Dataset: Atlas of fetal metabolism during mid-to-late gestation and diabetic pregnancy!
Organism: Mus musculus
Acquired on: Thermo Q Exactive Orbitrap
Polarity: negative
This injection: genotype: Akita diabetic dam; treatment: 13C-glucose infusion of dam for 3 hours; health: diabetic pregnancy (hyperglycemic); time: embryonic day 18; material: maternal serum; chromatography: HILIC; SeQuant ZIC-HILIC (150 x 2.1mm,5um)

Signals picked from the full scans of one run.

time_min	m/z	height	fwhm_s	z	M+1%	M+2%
3.22	240.0841	2.5e4	29	-	-	-
3.22	242.0213	2.3e4	25	-	-	-
3.22	138.9399	1.8e4	16	-	-	-
3.27	174.0757	9.8e4	107	-	-	-
3.27	258.9198	7.1e4	153	-	-	-
3.27	259.0132	5.8e4	60	-	-	-
3.27	204.0327	5.1e4	51	-	-	-
3.27	136.9897	4.1e4	35	-	-	-
3.27	255.0969	3.7e4	54	-	-	-
3.27	336.8970	3.6e4	73	-	-	-
3.27	151.0109	3.0e4	22	-	-	-
3.27	111.0064	2.8e4	38	-	-	-
3.27	116.0489	2.8e4	45	-	-	-
3.27	346.1059	2.6e4	26	-	-	-
3.27	181.0852	2.5e4	54	-	-	-
3.27	199.9953	2.2e4	32	-	-	-
3.27	268.9962	2.1e4	16	-	-	-
3.27	279.9942	2.1e4	16	-	-	-
3.32	207.0860	1.5e5	48	-	-	-
3.32	115.0019	8.4e4	29	-	-	-
3.32	333.0060	5.6e4	19	-	-	-
3.32	181.9939	3.2e4	25	-	-	-
3.32	228.9994	2.7e4	25	-	-	-
3.32	111.0311	2.7e4	22	-	-	-
3.32	208.0270	2.1e4	29	-	-	-
3.38	440.0748	1.9e5	16	1	18	-
3.38	195.0319	6.7e4	51	-	-	-
3.38	439.0561	6.7e4	16	-	-	-
3.38	359.9813	5.1e4	13	-	-	-
3.38	204.1430	4.7e4	41	-	-	-
3.38	171.0760	4.5e4	66	-	-	-
3.38	454.0905	4.5e4	13	-	-	-
3.38	171.0397	2.8e4	57	-	-	-
3.38	151.0055	2.7e4	47	-	-	-
3.38	83.0122	2.6e4	45	-	-	-
3.38	301.0916	2.6e4	35	-	-	-
3.38	404.0265	2.4e4	22	-	-	-
3.38	111.0494	2.2e4	25	-	-	-
3.38	74.0313	2.2e4	35	-	-	-
3.38	213.1061	2.0e4	19	-	-	-
3.43	90.0172	4.1e5	41	-	-	-
3.43	446.9918	2.8e5	19	1	20	-
3.43	233.9830	2.4e5	25	1	9	-
3.43	423.0884	2.2e5	25	1	20	-
3.43	385.9659	1.2e5	19	-	-	-
3.43	198.9528	9.2e4	101	-	-	-
3.43	431.1104	8.8e4	19	-	-	-
3.43	425.0102	8.4e4	19	-	-	-
3.43	428.1112	6.5e4	16	-	-	-
3.43	273.9757	6.0e4	25	-	-	-
3.43	249.0616	5.6e4	38	-	-	-
3.43	263.0384	4.8e4	44	-	-	-
3.43	462.9660	4.5e4	22	-	-	-
3.43	489.9390	4.3e4	19	-	-	-
3.43	208.0891	4.2e4	38	-	-	-
3.43	249.9570	4.0e4	22	-	-	-
3.43	182.9736	4.0e4	60	-	-	-
3.43	209.0928	3.1e4	35	-	-	-
3.43	483.0627	3.1e4	13	-	-	-
3.43	401.0441	2.6e4	16	-	-	-
3.43	386.0164	2.2e4	25	-	-	-
3.43	200.0016	2.1e4	45	-	-	-
3.43	194.9044	2.1e4	35	-	-	-
3.43	86.0232	2.0e4	16	-	-	-
3.43	135.0557	1.9e4	26	-	-	-
3.48	211.9663	1.5e5	25	-	-	-
3.48	79.9554	1.5e5	50	-	-	-
3.48	211.9926	1.5e5	22	-	-	-
3.48	132.0108	1.4e5	45	-	-	-
3.48	213.0000	8.4e4	25	-	-	-
3.48	122.0231	7.8e4	51	-	-	-
3.48	132.0433	5.3e4	25	-	-	-
3.48	211.9874	4.7e4	28	-	-	-
3.48	507.9491	4.5e4	19	-	-	-
3.48	256.0929	4.1e4	44	-	-	-
3.48	197.9564	2.5e4	70	-	-	-
3.48	138.9859	2.1e4	67	-	-	-
3.48	212.0176	2.1e4	16	-	-	-
3.48	210.0792	1.8e4	26	-	-	-
3.48	219.0864	1.6e4	22	-	-	-
3.53	73.0279	5.4e5	44	-	-	-
3.53	165.0542	1.3e5	41	-	-	-
3.53	212.0367	1.3e5	10	-	-	-
3.53	211.9694	1.2e5	35	-	-	-
3.53	211.9173	9.1e4	28	-	-	-
3.53	153.0176	5.0e4	35	-	-	-
3.53	119.0486	3.5e4	38	-	-	-
3.53	211.9801	3.4e4	16	-	-	-
3.53	103.0020	3.4e4	95	-	-	-
3.53	341.0864	3.3e4	47	-	-	-
3.53	221.0288	3.2e4	50	-	-	-
3.53	182.9794	2.9e4	22	-	-	-
3.53	429.0805	2.5e4	48	-	-	-
3.53	185.1532	1.8e4	38	-	-	-
3.53	400.0528	1.5e4	25	-	-	-
3.59	315.0015	3.7e5	19	1	12	-
3.59	407.0135	8.1e4	22	-	-	-
3.59	324.0017	4.1e4	13	-	-	-
3.59	248.1128	3.9e4	73	-	-	-
3.59	212.0425	3.5e4	26	-	-	-
3.59	211.9593	3.3e4	22	-	-	-
3.59	94.9689	2.5e4	76	-	-	-
3.59	86.9984	2.4e4	28	-	-	-
3.59	253.1071	1.8e4	35	-	-	-
3.59	411.0401	1.8e4	19	-	-	-
3.59	201.0865	1.6e4	22	-	-	-
3.64	183.0279	1.3e5	32	-	-	-
3.64	202.0707	7.5e4	53	-	-	-
3.64	166.0730	7.2e4	13	-	-	-
3.64	423.9939	7.1e4	22	-	-	-
3.64	300.9859	7.0e4	23	-	-	-
3.64	370.9534	7.0e4	29	-	-	-
3.64	538.0682	6.9e4	19	-	-	-
3.64	88.0388	6.2e4	47	-	-	-
3.64	185.0260	4.6e4	215	-	-	-
3.64	675.2908	3.3e4	16	-	-	-
3.64	224.0816	3.3e4	85	-	-	-
3.64	561.0431	3.1e4	19	-	-	-
3.64	133.0594	2.9e4	35	-	-	-
3.64	95.0036	2.7e4	41	-	-	-
3.64	138.9996	1.8e4	19	-	-	-
3.70	161.0075	4.2e5	41	-	-	-
3.70	110.9741	1.4e5	32	-	-	-
3.70	182.9374	1.2e5	48	-	-	-
3.70	210.9847	8.4e4	35	-	-	-
3.70	382.0238	5.6e4	26	1	37	-
3.70	401.0078	5.5e4	23	-	-	-
3.70	359.0378	4.6e4	22	-	-	-
3.70	195.0225	3.4e4	32	-	-	-
3.70	131.0244	2.7e4	32	-	-	-
3.70	306.0253	2.7e4	19	-	-	-
3.70	461.9655	2.4e4	19	-	-	-
3.70	172.0389	2.3e4	26	-	-	-
3.70	408.1125	1.9e4	13	-	-	-
3.70	147.0558	1.9e4	23	-	-	-
3.70	178.9924	1.8e4	19	-	-	-
3.70	233.1018	1.5e4	19	-	-	-
3.75	174.0544	1.7e5	35	-	-	-
3.75	164.0007	1.2e5	38	-	-	-
3.75	332.1431	6.5e4	53	-	-	-
3.75	385.1268	5.9e4	29	-	-	-
3.75	385.0338	4.6e4	26	-	-	-
3.75	362.0478	3.8e4	19	-	-	-
3.75	105.0540	3.4e4	85	-	-	-
3.75	443.9551	3.2e4	29	-	-	-
3.75	378.0098	2.6e4	13	-	-	-
3.75	369.9570	2.4e4	13	-	-	-
3.80	103.0492	2.4e5	53	-	-	-
3.80	185.0120	2.1e5	56	2	19	-
3.80	103.0262	1.9e5	32	-	-	-
3.80	103.0104	1.8e5	19	-	-	-
3.80	72.9916	1.7e5	47	-	-	-
3.80	147.0646	1.4e5	50	-	-	-
3.80	103.0344	1.2e5	16	-	-	-
3.80	182.9544	9.5e4	104	-	-	-
3.80	166.0384	8.6e4	43	-	-	-
3.80	165.9588	6.2e4	34	-	-	-
3.80	166.0238	6.0e4	19	-	-	-
3.80	103.0430	5.5e4	22	-	-	-
3.80	103.0305	5.2e4	19	-	-	-
3.80	120.0109	3.2e4	63	-	-	-
3.80	94.9892	2.8e4	79	-	-	-
3.80	400.9954	2.4e4	19	-	-	-
3.80	215.0718	2.4e4	13	-	-	-
3.80	144.0286	2.4e4	26	-	-	-
3.80	329.1334	2.4e4	29	-	-	-
3.80	121.0643	2.2e4	29	-	-	-
3.85	100.0024	2.0e5	40	-	-	-
3.85	339.9814	1.0e5	35	-	-	-
3.85	182.8986	9.7e4	25	-	-	-
3.85	386.0384	7.1e4	25	-	-	-
3.85	165.9611	6.2e4	22	-	-	-
3.85	180.0321	5.8e4	63	-	-	-
3.85	167.0156	5.6e4	22	-	-	-
3.85	190.0165	5.2e4	41	-	-	-
3.85	164.0625	4.1e4	16	-	-	-
3.85	182.9743	3.8e4	29	-	-	-
3.85	179.0099	3.8e4	37	-	-	-
3.85	192.0128	3.5e4	29	-	-	-
3.85	162.0110	3.4e4	38	-	-	-
3.85	169.0604	2.6e4	35	-	-	-
3.85	146.0524	2.5e4	26	-	-	-
3.85	328.1058	2.1e4	19	-	-	-
3.85	417.9586	1.7e4	13	-	-	-
3.91	326.1230	2.3e5	56	1	28	15
3.91	103.0418	1.3e5	53	-	-	-
3.91	400.0900	9.3e4	38	-	-	-
3.91	139.0496	7.4e4	47	-	-	-
3.91	164.1265	7.1e4	34	-	-	-
3.91	188.0550	5.6e4	81	-	-	-
3.91	373.0526	3.8e4	25	-	-	-
3.91	222.9905	2.6e4	19	-	-	-
3.91	269.0782	2.4e4	44	-	-	-
3.96	456.0699	2.3e5	28	1	24	-
3.96	133.0488	1.2e5	65	-	-	-
3.96	115.0019	9.3e4	29	-	-	-
3.96	103.0521	8.0e4	37	-	-	-
3.96	164.0921	7.2e4	31	-	-	-
3.96	166.0091	6.4e4	40	-	-	-
3.96	208.0601	6.3e4	53	-	-	-
